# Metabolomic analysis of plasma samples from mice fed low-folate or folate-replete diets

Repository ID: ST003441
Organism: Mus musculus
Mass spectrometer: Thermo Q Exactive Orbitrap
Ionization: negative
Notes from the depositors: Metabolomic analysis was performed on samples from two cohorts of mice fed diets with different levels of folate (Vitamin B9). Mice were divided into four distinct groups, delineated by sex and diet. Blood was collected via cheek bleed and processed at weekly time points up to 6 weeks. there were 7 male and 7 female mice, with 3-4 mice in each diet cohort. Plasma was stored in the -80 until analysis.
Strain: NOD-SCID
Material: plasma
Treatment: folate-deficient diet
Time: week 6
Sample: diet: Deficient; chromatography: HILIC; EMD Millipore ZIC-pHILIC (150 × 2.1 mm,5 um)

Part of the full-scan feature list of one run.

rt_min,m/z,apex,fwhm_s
1.76,205.160,2.7e5,17
1.76,539.233,2.2e5,14
1.76,603.465,2.1e5,14
1.76,764.569,1.9e5,24
1.76,448.352,1.9e5,17
1.76,264.161,1.9e5,24
1.76,241.073,1.8e5,17
1.76,297.048,1.8e5,25
1.76,255.252,1.8e5,15
1.76,431.318,1.6e5,26
1.76,289.039,1.6e5,7
1.76,300.976,1.5e5,7
1.76,233.184,1.3e5,11
1.76,583.258,1.3e5,8
1.76,230.160,1.2e5,7
1.76,439.274,1.1e5,24
1.76,413.306,1.0e5,11
1.76,297.281,1.0e5,17
1.78,463.344,4.5e5,13
1.78,239.060,4.5e5,10
1.78,295.229,4.3e5,16
1.78,298.980,4.3e5,8
1.78,231.168,3.7e5,14
1.78,481.314,3.5e5,20
1.78,254.250,3.2e5,24
1.78,289.054,2.4e5,9
1.78,259.029,2.3e5,8
1.78,328.163,2.1e5,14
1.78,543.330,2.0e5,14
1.78,419.258,1.9e5,22
1.78,417.338,1.8e5,17
1.78,125.900,1.7e5,23
1.78,235.134,1.6e5,13
1.78,601.449,1.3e5,8
1.78,194.132,1.2e5,6
1.80,221.155,4.2e5,15
1.80,469.366,3.8e5,14
1.80,213.186,3.3e5,9
1.80,196.147,2.7e5,13
1.80,566.328,2.6e5,21
1.80,363.255,2.6e5,14
1.80,249.186,2.6e5,24
1.80,389.271,2.3e5,13
1.80,207.070,2.3e5,6
1.80,223.135,2.2e5,16
1.80,210.163,2.2e5,17
1.80,294.180,1.9e5,16
1.80,515.306,1.9e5,13
1.80,459.313,1.9e5,21
1.80,265.181,1.7e5,13
1.80,575.361,1.7e5,20
1.80,94.069,1.4e5,10
1.80,433.297,1.4e5,10
1.80,361.240,1.3e5,9
1.82,241.182,3.9e5,13
1.82,282.984,3.7e5,8
1.82,602.311,3.5e5,22
1.82,223.029,3.5e5,12
1.82,377.201,3.0e5,9
1.82,239.166,2.4e5,9
1.82,263.166,2.3e5,9
1.82,407.281,2.1e5,13
1.82,319.229,1.9e5,14
1.82,659.350,1.8e5,15
1.82,223.673,1.8e5,16
1.82,284.981,1.7e5,5
1.82,377.271,1.4e5,9
1.82,272.232,1.2e5,14
1.82,245.013,1.1e5,6
1.82,351.219,1.0e5,39
1.82,93.621,1.0e5,17
1.82,168.082,9.8e4,9
1.82,506.326,9.5e4,8
1.82,297.147,9.4e4,8
1.84,269.140,3.1e5,10
1.84,300.995,2.7e5,6
1.84,305.050,2.6e5,8
1.84,193.091,2.6e5,8
1.84,365.271,2.4e5,11
1.84,490.295,2.3e5,20
1.84,188.097,2.3e5,15
1.84,267.197,2.2e5,21
1.84,249.150,1.9e5,16
1.84,253.181,1.8e5,21
1.84,598.374,1.7e5,26
1.84,272.097,1.7e5,5
1.84,568.328,1.5e5,18
1.84,125.001,1.3e5,9
1.84,609.364,1.2e5,20
1.84,419.354,1.1e5,7
1.84,221.086,1.0e5,8
1.86,488.279,3.9e5,21
1.86,213.150,2.9e5,11
1.86,610.376,2.6e5,22
1.86,449.328,2.3e5,14
1.86,252.161,2.2e5,11
1.86,79.957,1.9e5,8
1.86,236.106,1.9e5,36
1.86,251.130,1.8e5,10
1.86,243.197,1.8e5,11
1.86,930.587,1.8e5,17
1.86,507.253,1.7e5,13
1.86,455.220,1.6e5,18
1.86,227.166,1.5e5,15
1.86,494.266,1.4e5,11
1.86,78.959,1.3e5,23
1.86,954.590,1.3e5,15
1.86,574.317,1.3e5,11
1.86,78.958,1.1e5,25
1.86,308.908,1.1e5,5
1.86,568.364,9.3e4,7
1.88,195.139,4.4e5,14
1.88,542.327,4.4e5,22
1.88,483.253,3.7e5,23
1.88,484.260,3.3e5,15
1.88,183.140,3.1e5,10
1.88,496.279,2.0e5,18
1.88,215.166,2.0e5,13
1.88,315.048,1.9e5,9
1.88,270.171,1.9e5,6
1.88,508.259,1.7e5,14
1.88,542.310,1.6e5,20
1.88,564.333,1.5e5,14
1.88,391.181,1.5e5,15
1.88,474.263,1.1e5,15
1.88,595.291,1.0e5,9
1.90,180.019,4.3e5,22
1.90,468.250,4.0e5,22
1.90,193.124,3.6e5,9
1.90,928.575,3.4e5,14
1.90,185.119,2.7e5,17
1.90,293.213,2.4e5,21
1.90,904.575,2.3e5,16
1.90,228.161,2.3e5,9
1.90,211.135,2.0e5,15
1.90,952.576,2.0e5,17
1.90,106.041,1.6e5,47
1.90,423.253,1.5e5,14
1.90,181.124,1.4e5,18
1.90,492.250,1.4e5,23
1.90,349.240,1.3e5,24
1.90,956.605,1.1e5,14
1.90,566.348,9.5e4,22
1.92,578.312,4.1e5,22
1.92,318.058,4.1e5,9
1.92,110.976,3.3e5,7
1.92,431.220,2.8e5,14
1.92,226.146,2.7e5,9
1.92,168.116,2.2e5,13
1.92,166.041,2.1e5,7
1.92,503.301,1.7e5,21
1.92,195.087,1.5e5,8
1.92,123.057,1.5e5,326
1.92,351.255,1.2e5,10
1.92,209.119,1.2e5,24
1.92,297.172,1.2e5,8
1.92,989.664,1.2e5,7
1.92,429.196,1.0e5,8
1.94,492.311,3.7e5,21
1.94,179.092,3.5e5,11
1.94,337.239,3.4e5,13
1.94,171.983,2.9e5,8
1.94,226.182,2.5e5,22
1.94,262.145,2.4e5,8
1.94,250.065,2.2e5,12
1.94,932.603,1.9e5,11
1.94,275.187,1.6e5,8
1.94,587.368,1.6e5,24
1.94,320.055,1.4e5,8
1.94,504.310,1.3e5,22
1.94,542.347,9.9e4,21
1.96,149.010,3.3e5,8
1.96,79.957,3.2e5,8
1.96,172.143,3.1e5,11
1.96,325.239,2.9e5,12
1.96,149.098,2.7e5,11
1.96,550.316,2.6e5,23
1.96,313.239,2.5e5,14
1.96,365.141,1.7e5,13
1.96,942.592,1.3e5,8
1.96,199.135,1.3e5,20
1.96,953.580,1.2e5,11
1.98,407.221,4.3e5,18
1.98,318.022,4.1e5,9
1.98,181.055,3.3e5,7
1.98,222.114,3.2e5,7
1.98,231.161,2.7e5,9
1.98,162.116,2.4e5,10
1.98,528.295,2.2e5,17
1.98,224.130,2.2e5,8
1.98,156.116,2.2e5,12
1.98,256.192,2.1e5,9
1.98,540.332,1.9e5,21
1.98,531.301,1.7e5,11
1.98,320.019,1.6e5,7
1.98,153.092,1.4e5,16
1.98,177.093,1.3e5,10
1.98,214.182,1.2e5,12
1.98,595.387,1.2e5,9
1.98,661.390,1.0e5,18
1.98,337.169,9.5e4,6
1.99,520.342,3.9e5,23
1.99,339.689,3.6e5,16
1.99,323.224,2.2e5,9
1.99,147.118,1.8e5,7
1.99,523.361,1.8e5,24
1.99,201.023,1.7e5,12
1.99,237.081,1.7e5,12
1.99,347.224,1.5e5,10
1.99,233.076,1.4e5,12
1.99,125.001,1.3e5,10
1.99,121.102,1.1e5,5
1.99,507.253,1.0e5,5
1.99,272.188,9.7e4,12
1.99,201.114,9.2e4,18
2.01,248.130,2.4e5,6
2.01,499.294,2.3e5,15
2.01,323.162,2.1e5,7
2.01,321.208,2.0e5,8
2.01,757.564,1.0e5,14
2.03,159.103,2.2e5,6
2.03,381.205,1.3e5,38
2.03,187.134,1.2e5,21
2.03,248.974,1.2e5,14
2.03,301.229,1.0e5,8
2.03,343.192,7.5e4,8
2.03,127.898,7.4e4,7
2.03,170.119,7.1e4,19
2.05,160.066,2.3e5,10
2.05,425.232,1.9e5,15
2.05,333.208,1.8e5,26
2.05,125.900,1.6e5,15
2.05,128.997,1.2e5,30
2.05,568.364,1.0e5,8
2.05,195.034,8.7e4,5
2.05,218.980,7.8e4,5
2.05,858.529,7.8e4,10
2.07,213.093,3.9e5,6
2.07,154.100,3.7e5,8
2.07,187.098,2.5e5,7
2.07,217.018,2.3e5,9
2.07,512.269,2.2e5,13
2.07,583.258,1.8e5,13
2.07,321.193,1.8e5,7
2.07,225.150,1.7e5,10
2.07,145.124,1.1e5,8
2.07,379.142,8.9e4,13
2.07,157.051,8.9e4,12
2.07,680.389,8.8e4,7
2.07,275.024,8.2e4,6
2.07,741.447,7.7e4,12
2.09,209.130,2.0e5,8
2.09,299.224,1.2e5,7
2.09,329.028,9.6e4,6
2.09,343.214,7.8e4,14
2.11,79.957,2.7e5,13
2.11,315.049,2.7e5,8
2.11,242.172,2.5e5,8
2.11,148.100,2.4e5,9
2.11,306.020,1.9e5,6
2.11,361.203,1.9e5,9
2.11,252.080,1.8e5,10
2.11,415.198,1.5e5,7
2.13,305.144,4.3e5,8
2.13,142.100,3.5e5,7
2.13,307.192,2.7e5,12
2.13,358.170,2.5e5,6
2.13,304.042,1.9e5,8
2.13,263.202,1.3e5,7
2.13,204.982,1.1e5,6
2.13,249.071,9.8e4,5
2.15,173.119,3.0e5,7
2.15,245.140,2.1e5,7
2.15,405.266,2.0e5,13
2.15,147.093,1.9e5,7
2.15,344.209,1.8e5,7
2.15,221.038,1.7e5,5
2.15,298.979,1.5e5,9
2.15,331.192,1.4e5,8
2.15,169.088,1.4e5,26
2.15,225.125,1.1e5,9
2.15,327.182,7.4e4,5
2.15,181.088,7.4e4,10
2.17,297.171,4.2e5,6
2.17,237.187,4.2e5,6
2.17,212.130,4.2e5,6
2.17,263.150,4.0e5,6
2.17,249.187,4.0e5,6
2.17,271.192,4.0e5,6
2.17,295.123,3.7e5,6
2.17,188.039,3.2e5,5
2.17,365.234,3.1e5,6
2.17,335.224,2.9e5,8
2.17,216.124,2.6e5,5
2.17,99.009,2.5e5,5
2.17,227.087,2.5e5,6
2.17,145.087,2.3e5,5
2.17,311.187,2.2e5,8
2.17,135.092,2.1e5,5
2.17,307.156,2.0e5,6
2.17,295.156,2.0e5,6
2.17,380.258,1.9e5,7
2.17,299.187,1.9e5,12
2.17,273.171,1.9e5,7
2.17,347.155,1.8e5,14
2.17,325.203,1.8e5,12
2.17,327.219,1.7e5,5
2.17,141.594,1.5e5,5
2.17,219.124,1.5e5,5
2.17,313.203,1.4e5,13
2.17,376.227,1.4e5,6
2.17,363.219,1.4e5,13
2.17,135.045,1.3e5,7
2.17,323.187,1.2e5,8
2.17,184.098,1.2e5,5
2.17,175.098,1.1e5,5
2.17,229.145,1.1e5,17
2.17,353.234,1.1e5,12
2.17,305.177,1.0e5,7
2.17,487.308,9.2e4,7
2.17,349.169,9.1e4,5
2.17,189.114,8.3e4,5
2.17,211.098,7.7e4,17
2.17,339.219,7.7e4,10
2.19,243.161,3.5e5,8
2.19,337.134,3.4e5,7
2.19,258.172,3.3e5,6
2.19,825.740,3.1e5,5
2.19,335.118,3.1e5,5
2.19,163.077,3.0e5,5
2.19,414.097,2.9e5,5
2.19,149.061,2.5e5,6
2.19,127.077,2.5e5,6
2.19,277.112,2.4e5,5
2.19,256.156,2.4e5,5
2.19,197.155,2.3e5,6
2.19,251.086,2.2e5,5
2.19,183.103,2.1e5,7
2.19,157.087,2.1e5,12
2.19,267.124,2.0e5,3
2.19,285.171,2.0e5,7
2.19,279.161,1.9e5,5
2.19,193.036,1.8e5,8
2.19,443.157,1.8e5,3
2.19,909.470,1.8e5,8
2.19,200.057,1.7e5,3
2.19,315.182,1.6e5,5
2.19,323.093,1.6e5,5
2.19,246.208,1.6e5,9
2.19,575.289,1.6e5,5
2.19,207.013,1.3e5,10
2.19,199.098,1.3e5,14
2.19,242.141,1.3e5,7
2.19,154.088,1.2e5,7
2.19,444.071,1.2e5,3
2.19,505.318,9.9e4,5
2.19,323.154,8.5e4,9
2.19,227.130,8.2e4,28
2.19,209.155,7.4e4,8
2.19,215.093,7.2e4,12
2.21,393.266,2.5e5,14
2.21,163.041,2.2e5,12
2.21,400.199,1.6e5,6
2.21,217.109,1.6e5,12
2.21,429.178,1.4e5,6
2.21,491.339,1.4e5,6
2.21,185.082,9.9e4,26
2.21,229.156,9.2e4,8
2.21,91.055,7.6e4,8
2.23,167.036,1.6e5,13
2.23,164.072,1.0e5,19
2.23,191.020,6.8e4,16
2.24,261.135,1.1e5,15
2.24,170.083,6.9e4,30
2.24,143.916,5.0e4,12
2.24,216.110,4.7e4,12
2.24,766.545,4.4e4,41
2.26,295.131,4.1e5,12
2.26,182.046,2.6e5,14
2.26,226.018,2.3e5,8
2.26,345.157,1.6e5,8
2.26,116.929,1.4e5,63
2.26,294.136,7.1e4,9
2.26,310.131,3.9e4,7
2.28,321.148,3.0e5,13
2.28,242.050,1.9e5,12
2.28,248.974,8.6e4,219
2.28,184.062,3.9e4,61
2.30,176.987,6.2e4,6
2.30,234.975,5.6e4,6
2.30,220.078,5.2e4,36
2.30,129.052,5.2e4,13
2.30,116.051,4.9e4,11
2.32,390.054,1.9e5,11
2.32,208.066,1.4e5,12
2.32,129.061,6.2e4,13
2.32,238.065,5.4e4,18
2.32,131.060,5.0e4,16
2.32,474.148,4.0e4,7
2.34,194.906,2.1e5,11
